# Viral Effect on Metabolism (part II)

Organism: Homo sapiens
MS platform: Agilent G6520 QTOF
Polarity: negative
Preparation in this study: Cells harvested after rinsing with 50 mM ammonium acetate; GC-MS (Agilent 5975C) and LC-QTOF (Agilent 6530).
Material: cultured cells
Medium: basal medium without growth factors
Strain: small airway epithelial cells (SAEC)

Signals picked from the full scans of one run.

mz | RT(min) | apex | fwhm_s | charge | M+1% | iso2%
226.995 | 16.30 | 1.6e3 | 11 | - | - | -
242.967 | 16.32 | 3.0e3 | 14 | - | - | -
285.036 | 16.32 | 1.3e3 | 9 | - | - | -
308.939 | 16.32 | 1.2e3 | 10 | - | - | -
365.229 | 16.40 | 1.4e3 | 42 | - | - | -
375.178 | 16.40 | 1.0e3 | 54 | - | - | -
132.998 | 16.45 | 1.3e3 | 37 | - | - | -
156.948 | 16.45 | 1.0e3 | 11 | - | - | -
409.278 | 16.45 | 9.9e2 | 14 | - | - | -
258.925 | 16.47 | 1.7e3 | 9 | - | - | -
391.250 | 16.47 | 1.3e3 | 89 | - | - | -
610.055 | 16.49 | 1.1e3 | 11 | - | - | -
260.879 | 16.49 | 9.9e2 | 32 | - | - | -
473.283 | 16.50 | 2.3e3 | 106 | - | - | -
626.041 | 16.50 | 1.6e3 | 11 | 1 | 35 | -
236.860 | 16.50 | 1.5e3 | 12 | - | - | -
881.025 | 16.52 | 1.3e3 | 115 | - | - | -
173.956 | 16.54 | 2.0e3 | 14 | - | - | -
188.937 | 16.54 | 1.7e3 | 13 | - | - | -
489.273 | 16.54 | 1.7e3 | 36 | - | - | -
583.337 | 16.55 | 1.2e3 | 7 | - | - | -
423.278 | 16.55 | 1.1e3 | 6 | - | - | -
176.930 | 16.59 | 1.1e3 | 8 | - | - | -
194.941 | 16.60 | 1.8e3 | 26 | - | - | -
463.286 | 16.62 | 1.7e3 | 37 | - | - | -
533.255 | 16.62 | 1.2e3 | 44 | - | - | -
247.055 | 16.64 | 2.0e3 | 8 | - | - | -
291.032 | 16.65 | 1.7e3 | 10 | - | - | -
531.270 | 16.67 | 1.4e3 | 7 | - | - | -
196.929 | 16.67 | 1.3e3 | 9 | - | - | -
145.016 | 16.67 | 1.1e3 | 14 | - | - | -
118.952 | 16.69 | 2.0e3 | 11 | - | - | -
505.260 | 16.69 | 1.2e3 | 24 | 1 | 47 | -
216.924 | 16.69 | 1.1e3 | 19 | - | - | -
78.959 | 16.70 | 3.1e3 | 17 | - | - | -
375.178 | 16.70 | 1.2e3 | 17 | - | - | -
134.928 | 16.72 | 1.5e3 | 8 | - | - | -
294.999 | 16.72 | 1.0e3 | 18 | - | - | -
181.010 | 16.74 | 1.8e3 | 11 | - | - | -
531.273 | 16.74 | 1.6e3 | 20 | 1 | 45 | -
